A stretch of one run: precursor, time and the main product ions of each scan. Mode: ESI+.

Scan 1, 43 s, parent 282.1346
Ion m/z,Relative intensity
121.0646,100
282.1374,90
266.1410,42
122.0700,18
152.0588,18
127.0366,15
243.0350,11
81.0328,11
162.0781,11
126.0589,10
144.0677,10
139.0457,10
169.1036,10
201.9734,10
229.0458,10
246.0939,10
172.9752,9
177.1601,9

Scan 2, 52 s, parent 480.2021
Ion m/z,Relative intensity
120.0808,100
166.0879,90
167.0896,14
121.0854,8
103.0550,4
107.0493,4
149.0609,4
79.0559,3
131.0488,3
369.1100,3
123.0570,2
231.1254,2
118.0893,2
322.0679,2
285.0635,2

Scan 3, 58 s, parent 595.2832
Ion m/z,Relative intensity
449.2211,100
126.0564,51
246.1444,47
84.0431,25
86.0951,21
450.2317,17
431.2121,12
204.0849,11
288.1574,10
133.0580,10
138.0538,9
541.2662,9
451.2381,9
128.1056,9
595.2878,8
387.1274,8
356.1846,8
329.1826,7

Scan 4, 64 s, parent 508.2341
Ion m/z,Relative intensity
120.0799,100
166.0868,85
163.0756,15
121.0845,15
167.0899,10
77.0915,4
87.0927,4
150.0637,4
218.9421,4
341.0952,4
168.0664,4
237.1545,4
265.1142,4
126.0559,3
207.0343,3
195.1181,3
327.8600,3
344.9531,3

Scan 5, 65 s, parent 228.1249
Ion m/z,Relative intensity
149.0608,100
105.0336,50
150.0626,30
211.1022,21
159.9703,12
167.0763,8
200.0571,8
183.1108,8
166.0620,8
210.1143,8
84.0423,7
84.0756,6
151.1117,6
193.0955,6
113.9600,6
161.9682,6
163.0828,6
99.0364,6

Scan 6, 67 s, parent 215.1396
Ion m/z,Relative intensity
116.0690,100
215.1411,64
182.0858,20
174.9999,16
84.9571,15
87.0401,14
161.0113,13
138.1016,12
197.0384,12
98.0591,11
117.0751,11
149.9542,10
108.0761,9
128.1122,9
187.9643,7
98.9229,7
201.0298,6
126.9906,4

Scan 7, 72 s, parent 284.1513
Ion m/z,Relative intensity
121.0653,100
266.1364,90
122.0684,14
267.1415,13
103.0519,12
284.1497,9
146.0802,9
268.1466,8
269.1374,7
197.1263,7
160.0819,7
254.0669,7
222.0310,6
93.0426,6
166.0857,6
120.0826,6
155.0827,6
152.9506,5

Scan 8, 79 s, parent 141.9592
Ion m/z,Relative intensity
84.9594,100
113.9625,18
81.9790,15
100.9360,15
123.0852,15
83.0511,12
90.9469,11
113.0624,11
87.0443,10
112.9672,10
98.0433,10
131.9718,9
85.0634,9
125.0564,9
97.9654,8
141.9597,8
126.9640,7
81.0330,6

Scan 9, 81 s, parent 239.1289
Ion m/z,Relative intensity
163.0742,100
105.0334,83
121.1037,22
161.0642,21
209.0678,20
202.0850,19
124.0552,18
84.9598,17
192.0979,17
190.1101,16
166.1415,15
132.0787,15
150.0896,15
221.0815,14
77.0608,14
153.9560,14
120.0794,14
202.1158,14

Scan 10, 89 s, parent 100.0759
Ion m/z,Relative intensity
100.0755,100
100.4593,5
99.0040,4

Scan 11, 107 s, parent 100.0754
Ion m/z,Relative intensity
100.0763,100
100.1172,11
100.0512,11
99.0429,5

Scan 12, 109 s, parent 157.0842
Ion m/z,Relative intensity
157.0840,100
139.0756,12
103.0303,11
97.0639,10
99.0194,10
84.0830,9
131.0002,9
122.0174,9
84.9621,9
115.0803,8
105.0307,7
98.9781,7
110.0707,7
139.9731,6
106.9635,5

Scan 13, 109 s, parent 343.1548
Ion m/z,Relative intensity
163.0766,100
105.0335,22
324.1025,19
278.1016,13
341.1677,11
86.0977,11
164.0786,10
325.1298,10
179.0007,8
177.0070,7
196.1809,7
196.0785,7
282.1416,6
325.0820,6
319.0695,6
165.0645,6
146.9819,6
134.0980,5

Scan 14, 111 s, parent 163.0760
Ion m/z,Relative intensity
84.9590,100
163.0770,96
105.0319,49
127.0777,17
102.9672,12
145.0206,10
95.0192,8
129.0474,8
78.0377,7
84.0882,7
106.0393,6
134.1017,6
127.0367,6
114.9538,5
159.0900,5
121.0668,5
133.0499,5
144.9593,5

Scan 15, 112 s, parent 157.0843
Ion m/z,Relative intensity
157.0828,100
115.0061,14
110.0589,14
112.0284,14
75.0523,12
140.9570,11
86.0901,11
112.0497,10
115.0750,10
127.0085,10
149.0629,9
99.0466,9
107.9512,8
123.0944,8
84.9558,6
129.0266,6
82.0328,5
95.0828,4

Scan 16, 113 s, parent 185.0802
Ion m/z,Relative intensity
84.9597,100
125.9868,23
155.0478,18
102.9711,16
101.0919,16
111.0813,15
113.9654,14
88.0750,13
93.9602,12
94.0636,12
97.0771,12
124.9923,11
140.0728,11
164.1205,11
127.9756,11
143.9621,11
141.9520,10
142.0486,10

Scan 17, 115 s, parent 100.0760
Ion m/z,Relative intensity
100.0747,100
84.9564,11
85.0493,4

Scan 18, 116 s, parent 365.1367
Ion m/z,Relative intensity
365.1376,100
234.0825,16
233.0845,13
363.1664,12
112.9927,11
120.0809,9
215.0225,9
127.0082,9
283.1760,9
84.9415,8
338.9941,8
304.1723,8
189.1012,8
248.0229,8
109.0254,7
311.9109,7
185.0093,7
184.8861,7

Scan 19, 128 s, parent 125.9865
Ion m/z,Relative intensity
84.9588,100
99.0794,14
109.0658,10
81.0716,9
116.9396,7
102.9677,7
84.9379,6
82.0683,5
98.0666,5
109.0338,4
106.9824,4
114.0431,4

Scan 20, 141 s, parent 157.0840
Ion m/z,Relative intensity
157.0847,100
133.0407,7
96.0819,6
110.0583,6
106.0280,6
123.0774,6
139.1228,6
97.0659,6
114.0441,6
137.1086,6
141.0898,6
146.0629,6
128.0273,5
138.1066,5
139.0738,5
154.0690,5
148.9422,5
98.9369,5

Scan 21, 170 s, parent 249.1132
Ion m/z,Relative intensity
249.1143,100
86.0958,46
137.1063,45
204.1389,40
163.1237,31
118.0652,29
233.1656,26
144.0817,25
83.0852,23
91.0526,23
126.0933,22
134.0952,22
147.0926,22
231.1249,22
129.0684,21
232.1538,21
161.1006,20
128.0652,19

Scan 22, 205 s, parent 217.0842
Ion m/z,Relative intensity
217.0856,100
121.0636,62
188.1061,25
200.0754,21
132.0253,10
190.0632,10
144.0420,9
189.1199,9
121.0231,8
183.1109,7
156.0427,7
211.0460,6
181.1204,6
197.0516,6
185.1122,6
165.0549,6
209.0986,6
121.1036,6

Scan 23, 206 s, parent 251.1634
Ion m/z,Relative intensity
251.1658,100
182.0500,89
249.2360,30
180.1571,25
165.0239,22
134.0437,17
124.0948,14
233.1615,13
179.1528,12
79.0555,12
130.9991,11
107.0853,10
140.0263,10
131.0831,9
137.1057,9
139.0914,9
152.0797,9
244.1020,9

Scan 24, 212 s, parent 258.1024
Ion m/z,Relative intensity
164.0799,100
163.0762,96
105.0330,87
215.0241,36
160.9912,30
179.0007,27
197.0120,27
106.0348,22
117.0907,18
258.1023,14
206.0897,10
147.9840,10
198.0127,6
118.0947,6
145.0683,5
121.0653,5
157.0506,4
124.0492,4

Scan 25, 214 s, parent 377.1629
Ion m/z,Relative intensity
258.1021,100
160.9910,16
197.0128,13
179.0017,13
197.0832,12
215.0242,7
105.0337,7
295.0878,7
206.0895,4
259.1052,4
260.0969,2
277.0764,2

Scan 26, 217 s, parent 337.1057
Ion m/z,Relative intensity
337.1072,100
130.0643,22
335.2168,21
335.1960,20
117.0684,9
176.0707,8
120.0821,8
335.2735,7
205.1006,7
97.0780,7
153.1301,7
201.0925,7
335.1334,6
249.0836,6
148.1090,6
151.1127,6
177.1228,6
123.0875,6

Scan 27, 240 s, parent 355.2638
Ion m/z,Relative intensity
355.2681,100
107.0849,29
81.0701,25
121.0995,24
159.1170,23
135.1205,19
213.1647,19
157.1015,18
145.1001,18
147.1197,17
149.1365,17
187.1505,16
133.1036,15
143.0860,15
227.1800,15
201.1598,14
353.1016,14
167.1077,13

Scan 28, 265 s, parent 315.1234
Ion m/z,Relative intensity
149.0602,100
105.0340,35
313.3219,32
295.2263,13
86.0965,11
150.0663,10
296.2962,9
106.0372,8
109.0977,6
119.0872,5
95.0853,4
191.1526,4
86.0640,4
243.1840,4
151.0628,4
223.0669,3
300.2856,3
81.0684,3

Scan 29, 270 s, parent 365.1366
Ion m/z,Relative intensity
365.1358,100
134.9848,20
275.2003,12
84.0808,11
143.0827,11
145.1022,11
180.9888,11
95.0507,11
107.0837,10
147.0841,9
81.0712,9
156.9332,9
363.2318,9
149.0621,8
189.1374,8
178.8977,8
187.0944,8
235.2455,8

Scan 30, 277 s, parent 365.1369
Ion m/z,Relative intensity
365.1372,100
277.2168,11
323.0795,10
193.1252,9
363.2127,9
257.1570,9
124.0457,9
105.0327,8
160.0701,8
106.9883,8
249.1429,8
131.0854,8
174.1415,7
245.0803,7
202.0910,7
119.0887,7
199.0673,7
94.0781,7

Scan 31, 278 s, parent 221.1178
Ion m/z,Relative intensity
105.0323,100
163.0754,24
166.1250,22
82.9912,20
188.0893,19
205.1280,17
135.0775,17
149.0088,17
106.0388,17
211.0632,16
147.1231,16
133.9235,15
136.0993,14
204.1755,13
95.0479,13
165.0674,12
164.9845,12
95.0836,10

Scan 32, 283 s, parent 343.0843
Ion m/z,Relative intensity
105.0334,100
149.0601,61
283.0267,28
106.0357,8
81.0332,7
265.0170,6
285.0298,6
212.9837,6
150.0639,5
163.0774,4
77.0374,4
284.0329,4
287.0301,3
267.0196,3
281.0335,2
194.9739,2

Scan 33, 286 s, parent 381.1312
Ion m/z,Relative intensity
381.1337,100
127.1126,9
334.0928,8
379.3345,5
361.2357,5
214.9890,5
121.0979,4
136.1099,4
115.0755,4
188.1176,4
182.9717,4
210.9899,4
170.0972,4
253.0551,4
109.0653,4
85.0280,4
165.0874,4
196.0568,4

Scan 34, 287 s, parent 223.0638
Ion m/z,Relative intensity
207.0324,100
105.0328,81
159.9700,64
150.0695,47
127.0489,38
177.1114,36
143.1052,36
139.0108,34
166.0584,31
201.0058,31
131.0049,30
200.9719,30
214.9863,29
136.1093,28
215.0201,28
180.9236,27
191.0026,27
139.9887,26

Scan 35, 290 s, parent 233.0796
Ion m/z,Relative intensity
233.0807,100
105.0696,18
173.1595,16
147.0557,14
111.0978,11
193.1279,11
210.9536,10
165.0768,9
196.0099,9
103.0800,9
95.0865,9
187.8719,8
223.0358,8
175.0454,8
176.0673,7
218.1704,7
215.0228,6
121.0990,5

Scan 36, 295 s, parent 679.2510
Ion m/z,Relative intensity
337.1064,100
365.1354,99
677.3712,34
366.1417,25
338.1052,22
149.0605,15
184.0727,15
363.2527,13
361.2165,12
453.2601,12
339.1122,10
362.2438,10
355.1891,10
385.2336,9
665.3956,8
217.0338,8
105.0721,8
261.1404,8

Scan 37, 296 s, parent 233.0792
Ion m/z,Relative intensity
233.0805,100
101.0233,50
105.0312,16
84.9608,11
107.0872,9
102.0256,9
173.1521,8
198.9875,8
165.0111,7
175.1536,7
188.1036,7
144.0949,7
198.1349,7
217.1443,7
181.0330,7
91.0554,6
148.0695,6
152.9765,5

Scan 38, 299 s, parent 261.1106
Ion m/z,Relative intensity
261.1115,100
230.9434,8
123.0821,8
86.0971,6
183.0159,6
209.1539,6
160.0435,6
233.1830,6
132.0537,6
93.0684,5
107.0819,5
135.0773,5
211.0164,5
124.9777,5
195.9468,5
215.0221,5
205.1981,5
89.0197,5

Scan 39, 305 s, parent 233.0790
Ion m/z,Relative intensity
233.0820,100
119.0737,11
231.1353,11
131.0827,10
108.0830,9
81.0714,9
84.9593,8
142.1505,8
121.0965,8
101.0222,7
99.0808,7
123.0694,7
140.9812,4

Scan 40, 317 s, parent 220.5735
Ion m/z,Relative intensity
105.0339,100
215.0274,19
197.0123,19
77.0357,14
81.0348,14
165.0596,12
200.9819,11
217.1285,10
160.9954,9
162.0718,8
147.9817,7
179.1466,7
183.9987,7
95.0501,6
176.1186,6
217.0646,6
75.9624,6
161.9980,5

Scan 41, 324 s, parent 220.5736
Ion m/z,Relative intensity
105.0338,100
215.0217,25
197.0121,23
179.0033,17
160.9928,9
77.0391,8
81.0309,7
106.0355,6
218.0720,6
209.0634,5
95.0505,5
147.9837,5
178.9718,5
216.0389,5
113.0272,5
146.0778,5
149.9836,4
165.9901,4

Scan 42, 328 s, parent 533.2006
Ion m/z,Relative intensity
362.1284,100
105.0332,49
163.0761,33
301.1107,26
503.1369,16
160.9913,14
197.0129,10
363.1316,10
179.0010,9
399.1116,7
149.0609,6
215.0221,6
521.1486,5
504.1425,4
106.0371,3
381.1005,3
164.0786,2
364.1265,2

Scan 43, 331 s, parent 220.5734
Ion m/z,Relative intensity
105.0340,100
215.0247,40
197.0166,25
179.0015,23
163.0768,20
218.0765,17
209.0632,13
160.9901,13
81.0308,12
106.0366,12
77.0391,11
178.0165,8
153.9975,7
147.9855,6
211.9863,6
95.0868,5
208.0251,5
211.0605,5

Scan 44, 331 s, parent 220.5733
Ion m/z,Relative intensity
105.0337,100
215.0219,22
197.0139,19
106.0336,19
179.0039,17
163.0756,16
81.0295,9
191.0172,9
128.9617,9
164.0816,8
209.0711,7
95.0505,7
179.1035,7
205.1234,6
211.0518,6
118.9689,6
131.0009,6
198.0140,5

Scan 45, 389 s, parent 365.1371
Ion m/z,Relative intensity
365.1393,100
339.1690,12
363.2803,8
303.1469,6
321.1601,5
285.1427,4
142.9779,4
243.1063,4
116.9865,3
340.1694,3
148.9605,3
363.2152,3
181.0538,3
303.2373,3
229.2205,3
318.1639,3
155.0462,2
344.1779,2

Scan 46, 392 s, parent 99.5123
Ion m/z,Relative intensity
97.0100,100
88.0043,47
98.0076,35
79.9976,16
89.0015,13
78.9984,12
85.0206,11
92.9446,11

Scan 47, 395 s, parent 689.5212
Ion m/z,Relative intensity
359.2452,100
359.7472,41
360.2437,39
360.7461,16
240.1315,13
241.0231,13
208.9969,11
405.2127,9
361.2439,7
241.1272,7
95.0857,7
239.2388,6
313.2763,6
354.2676,6
355.2728,6
479.2528,6
357.7468,5
243.0182,5

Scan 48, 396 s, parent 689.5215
Ion m/z,Relative intensity
359.2449,100
360.2443,49
359.7476,43
240.1311,18
360.7472,16
241.0225,13
405.2168,9
361.2467,8
208.9955,7
358.2441,7
355.2735,7
354.2690,7
239.2393,5
313.2775,4
166.9846,4
85.1003,4
479.2551,4
357.7463,4

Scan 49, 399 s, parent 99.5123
Ion m/z,Relative intensity
97.0094,100
98.0067,50
96.0116,25
88.0036,23
87.0027,13
93.0017,12
89.0024,9
97.0302,5

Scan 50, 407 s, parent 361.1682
Ion m/z,Relative intensity
163.0750,100
105.0329,84
154.9660,49
140.9839,41
199.0056,40
185.0034,35
121.1026,32
205.0599,31
217.0282,28
277.0702,27
183.0188,27
167.0367,25
191.0059,25
186.0142,25
223.0289,25
139.1083,23
166.9994,23
229.0314,23

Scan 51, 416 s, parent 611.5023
Ion m/z,Relative intensity
611.5016,100
609.3272,67
609.3626,67
393.3559,61
145.0981,48
157.0975,45
135.1174,43
159.1205,43
107.0838,42
411.3654,41
121.0993,40
334.1698,39
105.0682,36
257.2329,34
352.1794,34
143.0876,32
412.3674,30
609.4289,28

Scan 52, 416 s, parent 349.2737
Ion m/z,Relative intensity
349.2754,100
123.0815,16
91.0518,15
278.1601,11
347.2228,10
151.0873,10
285.0962,10
89.0611,9
148.9660,9
309.7009,8
105.0714,8
275.2707,8
134.1079,8
251.2101,8
140.9839,7
170.1172,7
207.1879,7
83.0854,7

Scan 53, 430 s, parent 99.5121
Ion m/z,Relative intensity
97.0095,100
88.0045,33
98.0069,30
89.0018,23
78.9988,15
83.9957,9
84.9432,4

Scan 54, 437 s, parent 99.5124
Ion m/z,Relative intensity
97.0092,100
88.0048,84
98.0074,26
76.9324,6
87.9349,6
92.9482,5
83.9985,5
97.9537,5
76.9088,4

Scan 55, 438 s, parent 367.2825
Ion m/z,Relative intensity
367.2836,100
365.1373,96
365.3010,20
243.0984,7
137.0585,3
141.0908,3
161.1309,3
225.0367,3
131.0073,3
364.8966,3
93.0697,2
80.0259,2
221.9340,2
358.1570,2
348.2959,2
257.0475,2
301.1314,2
176.0008,2

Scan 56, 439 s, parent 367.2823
Ion m/z,Relative intensity
365.1373,100
367.2849,34
365.3022,28
279.0780,4
81.0693,4
286.2174,3
268.9803,3
93.0662,3
140.9843,3
159.1006,3
223.0949,3
123.0439,2
221.1036,2
95.0813,2
161.1317,2
215.1684,2
226.0374,2
285.0070,2

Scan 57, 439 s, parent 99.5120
Ion m/z,Relative intensity
88.0036,100
97.0091,78
98.0064,32
84.9978,14
96.0122,13
89.9995,12
78.9985,11

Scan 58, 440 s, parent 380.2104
Ion m/z,Relative intensity
357.1949,100
339.1834,79
189.0062,77
143.0013,65
203.0223,65
199.0051,61
185.0093,60
130.9998,58
199.0253,49
174.9920,48
170.9941,43
176.9862,30
359.1873,29
337.1652,29
153.0229,28
167.0335,28
341.1808,28
157.0148,27

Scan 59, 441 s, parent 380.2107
Ion m/z,Relative intensity
357.1959,100
339.1820,75
189.0061,70
170.9944,62
203.0215,44
174.9919,44
140.9894,41
153.0200,40
213.0448,34
337.1610,33
176.9876,32
131.0016,30
358.1917,29
359.1932,27
185.0094,26
198.9999,26
142.9999,25
191.0024,24

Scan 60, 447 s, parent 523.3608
Ion m/z,Relative intensity
523.3642,100
521.3093,12
521.3840,9
521.3583,8
81.0666,7
509.3814,6
119.0928,4
180.1336,4
138.1257,3
520.2781,3
245.1366,3
159.0843,3
388.9978,3
86.0907,3
188.1017,3
203.1192,3
499.5257,3
171.1073,3

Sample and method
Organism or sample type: Homo sapiens
Acquired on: maXis
This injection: material: stool; extract: 90% ethanol; clinical group: rotavirus vaccine responder; treatment: antibiotic use: <1 month; cesarean delivery: No
Title: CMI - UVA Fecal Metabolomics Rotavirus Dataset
